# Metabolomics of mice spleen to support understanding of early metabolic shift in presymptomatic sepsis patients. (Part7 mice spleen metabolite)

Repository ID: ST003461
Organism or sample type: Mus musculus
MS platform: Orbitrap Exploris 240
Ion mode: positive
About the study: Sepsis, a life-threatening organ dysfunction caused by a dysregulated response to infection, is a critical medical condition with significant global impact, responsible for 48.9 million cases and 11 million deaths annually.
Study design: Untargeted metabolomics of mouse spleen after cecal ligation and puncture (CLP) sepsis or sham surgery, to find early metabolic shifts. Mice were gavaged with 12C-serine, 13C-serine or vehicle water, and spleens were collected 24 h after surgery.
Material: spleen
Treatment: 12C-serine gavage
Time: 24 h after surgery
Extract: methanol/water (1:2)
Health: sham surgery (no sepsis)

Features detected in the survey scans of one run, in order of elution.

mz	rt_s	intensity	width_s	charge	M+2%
375.260	315	6.5e5	3	-	-
372.671	315	6.5e5	3	2	-
429.188	315	5.0e5	3	1	-
389.251	315	4.9e5	3	-	-
385.238	315	4.7e5	3	-	-
357.250	315	4.4e5	5	-	-
513.964	315	4.0e5	3	3	-
190.121	315	3.6e5	3	-	-
289.048	315	3.2e5	3	-	-
511.957	315	3.1e5	3	-	-
177.102	315	3.0e6	3	-	-
535.201	315	2.2e6	3	-	-
302.182	315	1.8e6	3	-	-
557.183	315	1.2e6	2	-	-
365.218	315	1.1e6	3	-	-
456.220	315	9.6e5	3	-	-
629.326	315	6.1e5	3	1	-
153.054	315	5.8e5	3	-	-
451.230	315	5.4e5	3	-	-
135.030	315	3.8e5	3	-	-
478.202	315	3.2e5	3	-	-
290.086	316	2.3e6	4	1	-
335.151	316	2.1e6	3	2	-
120.066	316	2.0e6	3	-	-
486.230	316	1.8e6	3	-	-
324.192	316	1.7e6	3	1	-
283.129	316	1.6e6	3	-	-
395.229	316	9.6e5	3	-	-
407.250	316	9.4e5	3	-	-
669.295	316	8.2e5	3	1	-
345.213	316	7.8e5	3	-	-
447.269	316	6.6e5	3	2	-
488.259	316	5.5e5	3	-	-
442.748	316	5.3e5	3	2	-
485.576	316	4.9e5	3	3	-
306.060	316	4.9e5	4	-	-
727.861	316	4.5e5	3	2	-
364.743	317	1.9e6	3	2	-
260.160	317	1.4e6	3	-	-
241.116	317	1.3e6	3	-	-
288.155	317	9.2e5	3	-	-
201.123	317	8.6e5	3	-	-
348.177	317	4.7e5	3	-	-
357.213	317	4.1e5	3	-	-
171.113	317	3.8e5	3	-	-
571.320	317	3.5e5	3	-	-
260.197	317	1.7e6	3	-	-
327.190	317	6.8e5	3	-	-
359.240	317	6.7e5	4	-	-
482.708	317	4.2e5	3	-	-
237.090	317	3.7e5	3	-	-
279.690	317	3.6e5	3	-	-
333.192	318	1.1e6	3	-	-
346.197	318	8.0e5	3	-	-
746.394	318	4.7e5	3	-	-
661.316	319	1.1e6	3	-	-
235.111	319	6.9e5	3	-	-
414.271	319	5.5e5	3	-	-
229.663	319	5.2e5	3	-	-
387.272	319	5.2e5	3	-	-
73.084	319	5.1e5	3	-	-
361.245	319	4.4e5	3	-	-
367.884	319	4.0e5	3	-	-
239.137	319	2.6e6	3	-	-
320.175	319	2.3e6	3	-	-
560.286	319	1.4e6	3	2	-
455.284	319	1.4e6	3	-	-
551.323	319	1.2e6	3	2	-
724.230	319	1.2e6	3	-	-
375.239	319	6.6e5	3	-	-
218.152	319	5.3e5	3	-	-
749.233	319	4.8e5	3	-	-
317.080	319	4.8e5	3	-	-
199.144	319	4.2e5	3	-	-
255.111	319	3.7e5	3	-	-
402.246	319	3.0e5	2	-	-
723.829	320	1.9e6	3	-	-
724.030	320	1.8e6	3	-	-
723.629	320	8.1e5	4	1	-
749.634	320	8.0e5	4	-	-
192.138	320	7.9e5	5	-	-
518.265	320	7.4e5	2	-	-
724.431	320	7.2e5	4	-	-
740.431	320	5.9e5	3	-	-
740.631	320	5.6e5	4	-	-
302.196	320	5.2e5	3	-	-
193.132	320	4.9e5	3	-	-
749.835	320	4.9e5	4	-	-
904.785	320	4.7e5	3	-	-
603.359	320	4.6e5	3	3	-
904.535	320	4.3e5	3	-	-
274.140	320	4.3e5	3	-	-
617.194	320	4.2e5	4	3	-
750.036	320	3.6e5	3	-	-
740.832	320	3.5e5	4	-	-
317.182	320	3.4e5	9	-	-
359.229	321	2.4e6	3	-	-
375.188	321	1.8e6	3	-	-
116.071	321	1.6e6	4	-	-
388.256	321	1.6e6	3	-	-
776.461	321	1.5e6	3	2	-
391.183	321	1.3e6	3	-	-
153.041	321	1.1e6	3	-	-
297.108	321	9.5e5	3	-	-
539.326	321	8.0e5	3	3	-
292.169	321	8.0e5	3	-	-
285.083	321	7.9e5	3	-	-
452.741	321	7.5e5	3	2	-
347.192	321	7.3e5	2	-	-
749.433	321	6.5e5	5	-	-
397.170	321	5.6e5	3	-	-
543.999	321	4.8e5	3	3	-
501.266	321	4.7e5	3	-	-
462.785	321	4.7e5	3	-	-
430.278	321	4.3e5	3	-	-
385.256	321	3.9e5	5	-	-
381.212	321	3.9e5	3	-	-
389.203	321	3.7e5	3	-	-
397.220	321	3.5e5	3	-	-
201.123	321	3.0e6	3	1	-
363.753	321	1.1e6	3	2	-
350.219	321	1.1e6	3	-	-
311.124	321	7.5e5	3	-	-
235.658	321	7.0e5	2	-	-
293.113	321	5.6e5	3	-	-
130.086	321	5.6e5	3	-	-
373.256	321	5.4e5	3	-	-
572.324	321	4.8e5	3	3	-
389.251	321	4.0e5	3	-	-
429.495	321	3.3e5	3	-	-
267.643	322	2.8e6	3	2	-
520.772	322	2.0e6	3	2	-
534.278	322	1.9e6	3	1	13
279.134	322	1.4e6	3	-	-
316.127	322	1.4e6	3	-	-
373.281	322	6.1e5	3	-	-
291.119	322	5.4e5	3	-	-
363.689	322	4.8e5	3	-	-
594.685	322	4.7e5	3	3	-
294.689	322	4.7e5	3	-	-
275.125	322	4.7e5	3	-	-
377.714	322	4.2e5	2	-	-
162.076	322	3.9e5	3	-	-
90.055	322	3.0e5	5	-	-
499.239	322	1.4e6	3	1	-
565.761	322	9.6e5	3	2	-
290.171	322	5.7e5	3	-	-
531.176	322	5.1e5	3	-	-
584.801	322	4.6e5	3	2	-
266.092	322	4.5e5	3	-	-
411.187	322	3.0e5	3	-	-
442.277	323	1.4e6	4	1	-
733.829	323	5.0e5	3	-	-
734.230	323	4.6e5	3	-	-
734.030	323	3.8e5	3	-	-
338.202	323	3.6e5	3	-	-
491.609	323	3.2e5	3	3	-
490.786	324	1.5e6	3	2	-
517.262	324	1.1e6	3	-	-
524.767	324	9.8e5	3	2	-
366.214	324	9.0e5	3	1	-
348.177	324	6.1e5	3	-	-
459.256	324	4.1e5	3	-	-
411.224	324	2.3e6	3	2	-
485.359	324	1.3e6	3	1	-
359.265	324	1.3e6	3	1	-
455.262	324	5.6e5	3	2	-
683.876	324	5.2e5	4	2	-
456.252	324	3.6e5	4	3	-
286.176	324	3.0e5	3	-	-
278.117	325	1.5e6	3	-	-
548.317	325	3.6e5	3	-	-
282.142	326	1.6e6	3	-	-
345.250	326	1.1e6	3	-	-
706.423	326	8.4e5	4	-	-
706.824	326	7.3e5	3	-	-
706.623	326	7.1e5	3	-	-
583.284	326	7.1e5	3	-	-
343.198	326	6.1e5	3	-	-
393.250	326	6.0e5	3	-	-
225.087	326	5.6e5	3	-	-
161.092	326	4.2e5	3	-	-
732.428	326	4.1e5	3	-	-
144.066	326	4.1e5	3	-	-
431.712	326	4.0e5	3	-	-
706.222	326	3.4e5	3	-	-
519.313	326	3.3e5	3	-	-
656.187	326	3.2e5	3	-	-
707.025	326	3.2e5	3	-	-
883.027	326	3.1e5	2	-	-
462.756	327	3.2e6	3	2	-
391.201	327	1.6e6	3	-	-
349.659	327	1.2e6	3	-	-
546.987	327	1.1e6	3	3	-
241.118	327	1.1e6	3	-	-
820.481	327	9.3e5	3	-	-
495.286	327	8.9e5	3	2	-
298.115	327	6.5e5	3	-	-
732.228	327	5.7e5	4	-	-
820.232	327	5.7e5	3	2	-
